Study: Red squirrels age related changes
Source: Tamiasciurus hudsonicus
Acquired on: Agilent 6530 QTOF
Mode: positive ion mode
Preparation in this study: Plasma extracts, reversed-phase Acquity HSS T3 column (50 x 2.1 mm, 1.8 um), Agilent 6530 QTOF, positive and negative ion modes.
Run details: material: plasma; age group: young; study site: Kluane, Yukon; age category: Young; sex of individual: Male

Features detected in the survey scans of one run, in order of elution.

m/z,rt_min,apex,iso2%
293.064,4.35,2.0e4,4
288.109,4.36,5.7e3,-
175.532,4.37,3.5e3,-
160.097,4.38,7.1e3,-
418.198,4.40,1.8e4,5
196.097,4.40,1.1e4,-
244.064,4.40,5.1e3,-
189.019,4.40,4.3e3,-
189.074,4.43,4.8e3,-
135.101,4.46,9.3e3,-
594.230,4.46,4.6e3,9
210.046,4.47,6.8e3,-
226.017,4.47,5.8e3,-
73.065,4.47,3.3e3,-
267.044,4.49,3.8e3,-
175.035,4.49,4.9e3,-
158.117,4.50,3.6e3,-
284.149,4.51,4.1e3,-
225.104,4.52,9.3e3,-
195.064,4.52,7.2e3,-
245.046,4.56,8.6e3,-
225.120,4.56,5.0e3,-
298.098,4.57,1.8e4,-
151.073,4.69,6.9e3,-
248.118,4.69,8.8e3,-
126.976,4.74,3.3e3,-
185.117,4.78,6.3e3,-
155.069,4.79,1.1e4,-
267.100,4.79,3.2e3,-
251.103,4.80,5.6e3,-
273.086,4.81,7.3e3,-
210.044,4.84,4.2e3,-
243.120,4.85,1.2e4,-
226.016,4.85,3.3e3,-
334.087,4.88,4.4e3,-
259.041,4.88,3.6e3,-
364.049,4.88,3.4e3,-
275.012,4.90,5.1e3,-
113.986,4.90,3.4e3,-
224.030,4.91,7.9e3,-
152.070,4.91,5.8e3,-
162.055,4.92,1.9e4,-
199.042,4.92,8.4e3,-
293.045,4.92,7.4e3,-
403.088,4.93,1.6e4,-
413.043,4.93,8.8e3,-
218.018,4.93,6.7e3,-
592.101,4.93,3.9e3,25
134.058,4.93,3.8e3,-
397.071,4.94,1.4e4,5
383.086,4.94,1.2e4,-
591.095,4.94,4.7e3,-
412.038,4.94,4.3e3,-
562.142,4.94,4.2e3,-
288.569,4.94,4.0e3,-
598.110,4.94,3.8e3,-
155.013,4.94,1.1e4,-
261.131,4.95,1.4e4,-
239.147,4.95,5.1e3,-
616.103,4.95,4.1e3,-
615.902,4.95,4.0e3,-
261.040,4.96,4.5e3,-
531.123,4.99,6.4e3,15
204.159,4.99,3.5e3,-
183.099,5.00,4.3e3,-
138.055,5.01,2.0e4,-
608.245,5.02,1.2e4,9
402.203,5.03,7.2e3,7
190.050,5.03,3.8e3,-
209.080,5.04,4.2e3,-
229.066,5.06,3.6e3,-
141.959,5.12,1.7e4,-
172.977,5.14,7.3e3,-
167.069,5.19,3.5e3,-
84.960,5.23,9.5e3,-
158.003,5.23,4.4e3,-
192.106,5.26,8.6e3,-
259.087,5.26,7.3e3,-
175.077,5.28,5.1e3,-
126.976,5.28,3.7e3,-
182.994,5.34,4.0e3,-
126.983,5.34,3.5e3,-
172.985,5.34,7.3e3,-
199.104,5.43,5.7e3,-
183.076,5.44,5.7e3,-
93.055,5.45,9.4e3,-
120.054,5.47,1.3e4,-
138.063,5.48,1.3e4,-
206.059,5.48,5.9e3,-
182.998,5.49,3.3e3,-
227.100,5.54,3.7e3,-
622.266,5.54,3.9e3,-
219.122,5.55,4.0e3,-
211.103,5.56,6.8e3,-
225.119,5.57,4.0e3,-
126.985,5.57,3.3e3,-
203.058,5.62,3.5e3,-
97.070,5.64,3.3e3,-
69.075,5.65,6.5e3,-
155.074,5.66,1.5e4,-
455.157,5.67,1.3e4,7
115.081,5.67,1.0e4,-
61.012,5.67,5.7e3,-
217.047,5.67,3.7e3,-
287.166,5.69,5.4e3,-
241.142,5.75,4.5e3,-
323.078,5.76,1.3e4,-
76.042,5.76,8.9e3,-
252.090,5.84,7.8e3,-
118.087,5.86,4.7e3,-
143.071,5.88,6.4e3,-
125.061,5.88,5.4e3,-
213.111,5.91,7.2e3,-
173.118,5.93,3.8e3,-
241.143,5.97,5.6e3,-
194.080,6.09,3.2e3,-
172.099,6.09,5.1e3,-
274.112,6.11,4.3e3,-
191.070,6.12,3.4e3,-
305.158,6.13,1.2e4,-
283.175,6.13,5.5e3,-
181.063,6.19,1.8e4,-
110.010,6.20,3.9e3,-
432.215,6.21,4.5e3,-
211.096,6.23,5.3e3,-
300.101,6.25,6.4e3,32
320.109,6.25,4.8e3,-
318.112,6.26,1.4e4,-
300.102,6.26,5.8e3,35
416.220,6.30,4.4e3,-
260.186,6.39,1.2e4,-
126.978,6.39,3.8e3,-
233.093,6.44,8.9e3,-
255.076,6.44,4.6e3,-
203.139,6.45,7.1e3,-
213.075,6.49,5.2e3,-
385.128,6.50,5.6e3,-
171.100,6.53,1.6e4,-
209.081,6.55,9.2e3,-
187.097,6.55,3.4e3,-
167.068,6.58,7.1e3,-
388.219,6.58,6.2e3,-
239.137,6.59,4.6e3,-
267.121,6.60,6.2e3,-
285.166,6.60,3.7e3,-
273.085,6.60,2.2e4,3
233.093,6.60,1.3e4,-
158.043,6.61,3.9e3,-
131.050,6.65,8.2e3,-
251.024,6.65,3.5e3,-
149.060,6.65,1.3e4,-
189.052,6.66,2.2e4,-
369.132,6.68,1.1e4,-
246.171,6.69,4.2e3,-
364.176,6.74,5.6e3,-
329.141,6.74,5.0e3,-
171.099,6.75,6.2e3,-
283.138,6.75,3.5e3,-
139.112,6.79,1.8e4,-
83.049,6.79,4.3e3,-
371.242,6.79,3.3e3,-
307.081,6.81,4.1e3,-
446.230,6.83,1.2e4,-
216.064,6.87,9.8e3,-
194.084,6.89,9.8e3,-
143.072,6.89,3.6e3,-
183.064,6.90,8.1e3,-
143.069,6.90,3.3e3,-
225.079,6.90,6.1e3,-
276.128,6.92,5.8e3,-
196.095,6.96,1.0e4,-
156.102,6.96,3.4e3,-
174.113,6.97,8.3e3,-
128.107,6.97,5.9e3,-
255.129,6.98,6.7e3,-
224.129,7.01,6.4e3,-
162.056,7.02,5.4e3,-
409.139,7.02,4.5e3,-
105.034,7.02,3.5e3,-
285.167,7.06,3.4e3,-
184.097,7.09,7.1e3,-
339.106,7.09,4.9e3,13
206.080,7.10,6.3e3,-
215.136,7.13,5.1e3,-
126.977,7.13,4.2e3,-
327.201,7.15,4.1e3,-
349.184,7.15,1.2e4,5
344.229,7.15,4.1e3,-
297.139,7.18,8.4e3,-
189.053,7.22,4.2e3,-
123.526,7.24,5.0e3,-
156.102,7.32,1.6e4,-
132.102,7.32,1.3e4,-
127.046,7.32,4.2e3,-
241.105,7.32,4.0e3,-
128.107,7.33,2.2e4,-
86.097,7.33,6.8e3,-
280.122,7.36,6.7e3,-
211.133,7.42,5.0e3,-
269.137,7.43,4.6e3,-
215.126,7.44,6.4e3,-
239.091,7.51,7.0e3,-
283.134,7.54,1.8e4,-
329.143,7.55,1.1e4,-
228.064,7.55,1.0e4,-
311.134,7.55,6.8e3,-
206.082,7.56,1.7e4,-
186.113,7.60,7.6e3,-
208.096,7.60,5.3e3,-
181.085,7.61,6.4e3,-
223.096,7.62,8.9e3,-
249.111,7.65,6.4e3,-
167.071,7.66,5.3e3,-
201.113,7.67,1.0e4,-
219.124,7.67,6.9e3,-
183.102,7.68,1.6e4,-
291.100,7.68,3.3e3,-
377.146,7.75,1.4e4,-
230.118,7.78,5.8e3,-
147.058,7.80,1.3e4,-
181.094,7.80,4.6e3,-
146.063,7.81,3.5e3,-
166.086,7.87,9.2e3,-
162.092,7.87,8.4e3,-
210.111,7.87,4.7e3,-
190.086,7.88,4.9e3,-
120.081,7.88,3.2e3,-
239.090,7.90,2.1e4,-
199.097,7.90,6.5e3,-
174.113,7.90,6.1e3,-
196.095,7.90,4.1e3,-
227.091,7.90,7.3e3,-
182.986,7.91,5.3e3,-
269.138,7.91,3.2e3,-
242.175,7.92,5.9e3,-
158.005,7.94,3.9e3,-
158.999,7.97,3.4e3,-
319.077,8.00,1.4e4,-
314.122,8.01,3.5e3,-
393.209,8.06,1.3e4,-
388.253,8.06,4.6e3,-
128.106,8.06,4.3e3,-
371.228,8.06,3.6e3,-
205.096,8.09,3.8e3,-
229.098,8.10,5.6e3,-
143.032,8.10,4.1e3,-
267.156,8.11,1.4e4,-
209.150,8.11,3.6e3,-
195.113,8.15,4.7e3,-
227.126,8.20,6.6e3,-
187.133,8.20,5.6e3,-
253.099,8.30,4.4e3,-
269.170,8.31,5.5e3,-
126.976,8.31,4.3e3,-
261.134,8.33,1.4e4,-
243.124,8.33,7.3e3,-
150.045,8.33,4.1e3,-
327.108,8.34,4.9e3,-
344.207,8.37,3.5e3,-
225.110,8.39,1.3e4,-
599.196,8.40,7.5e3,-
226.107,8.40,4.8e3,-
204.124,8.40,4.8e3,-
559.180,8.43,4.0e3,-
171.102,8.43,3.7e3,-
157.086,8.44,2.0e4,-
83.086,8.45,3.9e3,-
175.097,8.46,5.4e3,-
267.157,8.47,1.8e4,-
209.153,8.47,5.3e3,-
129.092,8.47,3.6e3,-
167.142,8.51,6.0e3,-
287.114,8.51,4.2e3,-
269.172,8.52,1.7e4,-
176.071,8.58,1.2e4,-
427.091,8.62,5.6e3,-
773.232,8.62,3.4e3,-
182.565,8.63,1.8e4,-
431.104,8.63,4.5e3,-
366.127,8.64,1.7e4,-
280.158,8.64,5.5e3,-
367.134,8.64,3.4e3,-
539.694,8.65,1.2e4,-
234.079,8.65,8.5e3,-
483.123,8.65,3.3e3,-
271.083,8.65,1.1e4,-
385.107,8.65,7.7e3,-
885.332,8.65,5.8e3,-
237.128,8.65,5.0e3,-
221.132,8.65,4.3e3,-
737.255,8.65,4.0e3,37
675.277,8.65,4.0e3,-
447.076,8.65,3.9e3,-
249.101,8.65,3.2e3,-
297.149,8.66,7.7e3,-
347.150,8.66,7.6e3,9
301.145,8.66,7.6e3,-
386.636,8.66,6.9e3,-
199.095,8.66,6.1e3,-
747.212,8.66,4.5e3,-
539.193,8.67,2.0e4,8
299.165,8.67,1.3e4,-
212.087,8.68,4.1e3,-
203.079,8.69,5.3e3,-
183.068,8.69,5.3e3,-
213.566,8.70,3.5e3,-
211.094,8.72,4.1e3,-
247.155,8.73,2.0e4,-
229.143,8.73,8.4e3,-
211.129,8.73,3.7e3,-
225.111,8.74,1.6e4,-
143.053,8.74,4.1e3,-
574.205,8.74,3.8e3,-
228.064,8.76,2.0e4,-
185.118,8.76,4.3e3,-
139.111,8.76,4.0e3,-
206.082,8.77,1.9e4,-
131.050,8.77,1.8e4,-
183.101,8.77,5.2e3,-
223.095,8.78,1.5e4,-
201.113,8.78,5.6e3,-
335.093,8.81,3.7e3,-
243.121,8.86,4.9e3,-
437.236,8.86,1.1e4,-
241.106,8.86,5.0e3,-
415.254,8.86,3.3e3,-
432.281,8.87,4.6e3,-
260.096,8.90,3.4e3,-
238.109,8.91,5.3e3,-
167.142,8.92,4.5e3,-
186.112,9.01,3.6e3,-
828.081,9.01,5.9e3,-
827.919,9.02,4.1e3,-
143.107,9.06,6.3e3,-
183.099,9.06,8.1e3,-
125.096,9.06,5.2e3,-
388.233,9.06,4.7e3,-
345.171,9.06,3.2e3,-
285.150,9.07,2.0e4,6
366.192,9.07,1.7e4,-
269.138,9.07,1.6e4,6
241.157,9.07,8.3e3,-
719.304,9.07,8.0e3,16
372.150,9.07,6.3e3,-
349.166,9.07,3.5e3,17
205.569,9.07,3.2e3,-
235.087,9.08,6.8e3,-
213.159,9.13,7.6e3,-
192.066,9.16,4.0e3,-
126.977,9.26,5.0e3,-
294.138,9.28,4.1e3,-
143.959,9.28,3.2e3,-
167.014,9.29,3.7e3,-
553.263,9.34,5.6e3,-
172.977,9.36,8.9e3,-
193.085,9.36,6.9e3,-
922.010,9.38,1.1e4,-
311.083,9.45,3.2e3,-
269.137,9.46,6.3e3,-
158.999,9.47,4.2e3,-
425.180,9.50,4.5e3,-
199.133,9.51,4.4e3,-
239.127,9.51,8.5e3,-
553.262,9.51,6.4e3,-
99.081,9.51,4.1e3,-
181.085,9.52,1.2e4,-
126.976,9.52,4.8e3,-
319.227,9.52,3.4e3,-
225.112,9.53,3.3e3,-
142.966,9.54,3.6e3,-
476.308,9.57,4.2e3,-
481.262,9.58,8.7e3,-
182.985,9.61,6.3e3,-
223.134,9.61,3.4e3,-
237.111,9.63,7.2e3,-
187.096,9.66,5.5e3,-
169.087,9.66,1.2e4,-
151.076,9.67,5.5e3,-
97.969,9.67,4.0e3,-
269.172,9.68,1.3e4,-
229.179,9.68,3.3e3,-
128.143,9.70,5.9e3,-
199.095,9.71,1.3e4,-
128.547,9.71,5.6e3,-
515.153,9.72,4.6e3,11
299.129,9.73,6.9e3,-
84.960,9.74,1.7e4,-
203.063,9.79,1.8e4,-
167.010,9.81,3.4e3,-
269.136,9.81,6.6e3,-
182.980,9.81,5.9e3,-
97.965,9.81,3.8e3,-
241.104,9.85,4.3e3,-
271.153,9.86,3.6e3,-
195.100,9.90,5.4e3,-
210.110,9.93,1.1e4,-
188.128,9.94,6.7e3,-
140.143,10.04,1.0e4,-
199.129,10.07,1.0e4,-
831.695,10.09,4.8e3,-
